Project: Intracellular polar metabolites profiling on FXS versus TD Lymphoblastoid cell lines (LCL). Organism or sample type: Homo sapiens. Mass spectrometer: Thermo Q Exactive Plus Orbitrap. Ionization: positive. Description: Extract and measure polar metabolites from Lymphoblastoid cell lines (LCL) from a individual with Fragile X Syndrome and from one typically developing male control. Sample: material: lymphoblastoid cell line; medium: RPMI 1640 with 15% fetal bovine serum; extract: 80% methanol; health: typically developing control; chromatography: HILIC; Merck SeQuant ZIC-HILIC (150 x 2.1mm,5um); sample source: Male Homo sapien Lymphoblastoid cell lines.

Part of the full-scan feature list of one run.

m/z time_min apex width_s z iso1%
226.084 2.64 1.9e5 10 - -
267.145 2.64 8.7e4 19 - -
178.086 2.64 5.8e4 19 - -
162.058 2.66 4.5e4 10 - -
275.147 2.68 2.4e5 10 - -
217.105 2.68 2.0e5 32 - -
140.068 2.68 1.1e5 7 - -
279.093 2.68 9.2e4 93 - -
238.165 2.68 8.3e4 20 - -
291.167 2.68 8.1e4 28 - -
190.159 2.68 7.6e4 9 - -
281.207 2.68 7.0e4 36 - -
122.081 2.68 7.0e4 104 - -
307.134 2.68 6.8e4 28 - -
282.191 2.68 6.3e4 36 - -
139.087 2.68 5.0e4 91 - -
394.353 2.68 4.4e4 10 - -
114.055 2.68 4.2e4 25 - -
254.160 2.68 4.1e4 20 - -
258.170 2.68 3.8e4 17 - -
93.070 2.68 3.2e4 9 - -
172.097 2.71 9.2e4 28 - -
186.058 2.71 3.3e4 26 - -
171.186 2.73 8.8e4 25 - -
195.085 2.73 5.3e4 33 - -
496.421 2.73 5.0e4 83 - -
269.211 2.73 4.4e4 12 - -
139.112 2.73 3.4e4 13 - -
117.074 2.73 3.2e4 10 - -
650.644 2.73 3.0e4 10 - -
138.091 2.76 1.5e5 17 - -
502.499 2.76 1.2e5 13 - -
418.316 2.76 1.2e5 25 - -
296.243 2.76 7.5e4 29 - -
103.087 2.76 4.0e4 19 - -
392.287 2.76 3.8e4 32 - -
232.210 2.78 8.5e4 30 - -
83.086 2.78 4.4e4 16 - -
168.123 2.81 3.3e5 16 - -
143.082 2.81 2.0e5 16 - -
